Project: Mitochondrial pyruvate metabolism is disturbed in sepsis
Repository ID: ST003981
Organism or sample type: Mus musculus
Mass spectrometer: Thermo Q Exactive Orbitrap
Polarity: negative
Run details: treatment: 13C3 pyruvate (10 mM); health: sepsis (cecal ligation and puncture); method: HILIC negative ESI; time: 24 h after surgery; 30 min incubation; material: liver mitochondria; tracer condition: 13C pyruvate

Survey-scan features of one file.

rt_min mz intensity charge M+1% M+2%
28.15 87.045 2.0e7 - - -
28.15 342.226 1.7e7 1 20 2
28.16 282.206 4.9e7 1 17 -
28.20 115.921 2.8e7 - - -
28.20 142.124 1.7e7 1 9 -
28.22 284.222 4.1e7 1 17 -
28.23 212.075 4.2e7 - - -
28.23 344.242 2.7e7 1 19 2
28.29 115.921 2.6e7 - - -
28.30 212.075 4.0e7 - - -
28.37 115.921 2.8e7 - - -
28.45 87.045 2.1e7 - - -
28.49 212.075 4.4e7 - - -
28.55 326.232 7.1e7 1 20 2
28.58 115.921 2.4e7 - - -
28.69 265.147 1.6e8 1 13 5
28.87 115.921 2.9e7 - - -
28.87 87.045 2.0e7 - - -
28.91 115.921 2.7e7 - - -
29.03 212.075 4.6e7 - - -
29.10 212.075 4.6e7 - - -
29.10 87.045 2.1e7 - - -
29.13 309.173 7.3e7 1 15 1
29.14 115.921 2.6e7 - - -
29.15 212.075 4.8e7 - - -
29.16 115.921 2.7e7 - - -
29.25 130.944 1.6e7 - - -
29.32 223.170 3.0e7 1 15 1
29.32 130.944 1.7e7 - - -
29.33 353.198 5.3e7 1 17 4
29.33 115.921 3.2e7 - - -
29.38 311.167 2.9e7 1 17 4
29.38 130.944 1.6e7 - - -
29.43 212.075 5.1e7 - - -
29.44 397.225 3.1e7 1 19 4
29.49 212.075 5.0e7 - - -
29.51 115.921 3.0e7 - - -
29.52 441.252 1.6e7 1 21 3
29.58 619.288 3.7e7 1 31 6
29.58 130.944 1.7e7 - - -
29.63 115.921 2.9e7 - - -
29.66 212.075 5.4e7 - - -
29.66 293.178 3.2e7 1 15 4
29.66 87.045 2.0e7 - - -
29.67 507.272 1.7e7 1 25 4
29.68 130.944 1.8e7 - - -
29.75 115.921 2.9e7 - - -
29.77 130.944 1.7e7 - - -
29.78 115.921 3.4e7 - - -
29.79 325.182 2.2e7 1 19 4
29.80 87.045 1.9e7 - - -
29.88 212.075 5.5e7 - - -
29.88 344.242 3.0e7 1 20 -
29.90 130.944 1.8e7 - - -
29.95 115.921 3.1e7 - - -
29.96 87.045 1.9e7 - - -
29.97 212.075 5.5e7 - - -
30.02 212.075 5.6e7 - - -
30.12 115.921 3.2e7 - - -
30.17 130.944 1.8e7 - - -
30.18 115.921 2.9e7 - - -
30.20 212.075 5.6e7 - - -
30.20 115.921 3.1e7 - - -
30.24 400.305 2.6e7 1 24 3
30.25 212.075 5.7e7 - - -
30.26 115.921 3.2e7 - - -
30.31 115.921 2.9e7 - - -
30.33 212.075 5.8e7 - - -
30.34 115.921 3.0e7 - - -
30.55 254.370 3.6e7 - - -
30.56 87.045 1.9e7 - - -
30.59 391.286 2.8e7 1 20 3
30.60 254.370 5.0e7 1 15 1
30.60 115.921 2.9e7 - - -
30.60 87.045 1.8e7 - - -
30.67 212.075 6.0e7 - - -
30.68 227.201 2.6e7 1 15 1
30.69 115.921 3.4e7 - - -
30.76 301.216 3.0e7 1 21 2
30.77 599.320 4.3e7 1 30 6
30.79 130.944 2.1e7 - - -
30.83 212.075 6.2e7 - - -
30.83 277.216 5.8e7 1 19 2
30.83 115.921 3.6e7 - - -
30.88 212.075 6.4e7 - - -
30.92 253.216 3.3e7 - - -
31.00 253.216 1.6e8 1 15 -
31.00 212.075 6.4e7 - - -
31.03 253.216 1.7e8 1 18 1
31.03 115.921 3.9e7 - - -
31.04 130.944 2.2e7 - - -
31.04 87.045 2.0e7 - - -
31.05 115.921 3.7e7 - - -
31.06 212.075 6.3e7 - - -
31.09 115.921 3.9e7 - - -
31.15 328.234 9.5e7 - - -
31.17 115.921 3.7e7 - - -
31.18 327.231 4.3e8 1 24 3
31.18 130.944 2.6e7 - - -
31.18 655.473 1.9e7 1 48 12
31.21 427.389 1.7e7 1 23 4
31.22 212.075 6.5e7 - - -
31.27 303.231 2.8e8 1 11 -
31.28 212.075 6.6e7 - - -
31.31 304.235 1.3e8 - - -
31.34 304.234 1.4e8 - - -
31.34 280.235 4.2e7 - - -
31.38 607.473 2.4e7 1 44 9
31.40 279.231 9.1e8 1 20 -
31.40 115.921 5.1e7 - - -
31.40 130.944 2.9e7 - - -
31.41 303.231 6.5e8 - - -
31.41 819.515 1.9e7 - - -
31.42 583.473 2.7e7 1 41 9
31.45 212.074 6.9e7 - - -
31.48 115.921 6.0e7 - - -
31.48 130.944 3.4e7 1 1 -
31.48 100.934 2.1e7 - - -
31.51 771.516 2.6e7 1 46 12
31.51 559.473 2.4e7 - - -
31.53 115.921 5.4e7 - - -
31.58 212.075 6.8e7 - - -
31.58 115.921 4.7e7 - - -
31.61 130.944 2.9e7 - - -
31.62 115.921 5.4e7 - - -
31.63 130.944 2.4e7 - - -
31.64 438.358 2.8e7 1 30 4
31.65 212.075 6.8e7 - - -
31.75 255.232 7.9e7 - - -
31.80 329.247 3.2e7 1 24 -
31.81 255.232 5.2e8 - - -
31.83 212.074 7.1e7 - - -
31.84 256.235 2.0e8 - - -
31.86 130.944 2.9e7 - - -
31.88 305.247 1.1e8 1 21 2
31.89 255.232 1.4e9 1 18 1
31.89 511.473 5.0e7 1 36 6
31.94 212.074 7.2e7 - - -
31.97 115.921 5.3e7 - - -
32.01 130.944 2.6e7 - - -
32.02 212.074 7.4e7 - - -
32.02 115.921 6.1e7 - - -
32.05 212.075 6.9e7 - - -
32.09 281.247 1.3e8 1 10 -
32.14 212.074 7.2e7 - - -
32.17 115.921 5.2e7 - - -
32.18 130.944 2.9e7 - - -
32.19 885.546 5.9e7 1 52 15
32.19 281.247 7.0e8 1 20 2
32.19 563.504 1.6e7 1 37 8
32.30 212.075 7.2e7 - - -
32.44 115.921 4.0e7 - - -
32.46 130.944 2.1e7 - - -
32.54 130.944 1.9e7 - - -
32.56 130.944 2.1e7 - - -
32.56 307.263 1.9e7 - - -
32.59 87.045 1.6e7 - - -
32.61 307.263 3.8e7 - - -
32.63 307.263 4.0e7 1 22 2
32.63 115.921 3.9e7 - - -
32.63 130.944 2.2e7 - - -
32.72 212.075 7.7e7 - - -
32.75 212.075 7.6e7 - - -
32.75 115.921 3.7e7 - - -
32.89 130.944 2.0e7 - - -
32.97 212.075 7.3e7 - - -
33.01 87.045 1.7e7 - - -
33.03 130.944 2.0e7 - - -
33.05 212.075 7.4e7 - - -
33.06 604.461 1.8e7 1 34 7
33.17 212.075 7.5e7 - - -
33.24 130.944 1.8e7 - - -
33.24 87.045 1.7e7 - - -
33.31 130.944 1.9e7 - - -
33.33 283.263 5.2e8 1 20 2
33.33 212.074 8.0e7 - - -
33.33 130.944 2.1e7 - - -
33.34 115.921 3.7e7 - - -
33.35 574.451 2.9e7 1 34 6
33.48 212.074 7.6e7 - - -
33.50 115.921 3.4e7 - - -
33.50 130.944 1.8e7 - - -
33.57 212.074 7.5e7 - - -
33.59 865.499 1.7e7 1 54 -
33.66 115.921 2.8e7 - - -
33.70 309.278 2.8e7 1 23 2
33.75 817.500 4.5e7 1 50 13
33.77 212.075 9.3e7 1 11 4
33.87 87.045 1.7e7 - - -
33.93 115.921 2.5e7 - - -
33.94 212.075 7.1e7 - - -
33.97 212.075 7.5e7 - - -
34.10 87.045 1.6e7 - - -
34.27 141.017 2.3e7 - - -
34.28 212.075 6.8e7 - - -
34.33 141.017 2.7e7 - - -
34.43 141.017 4.6e7 - - -
34.45 115.921 1.9e7 - - -
34.52 115.921 1.9e7 - - -
34.63 141.017 1.4e8 - - -
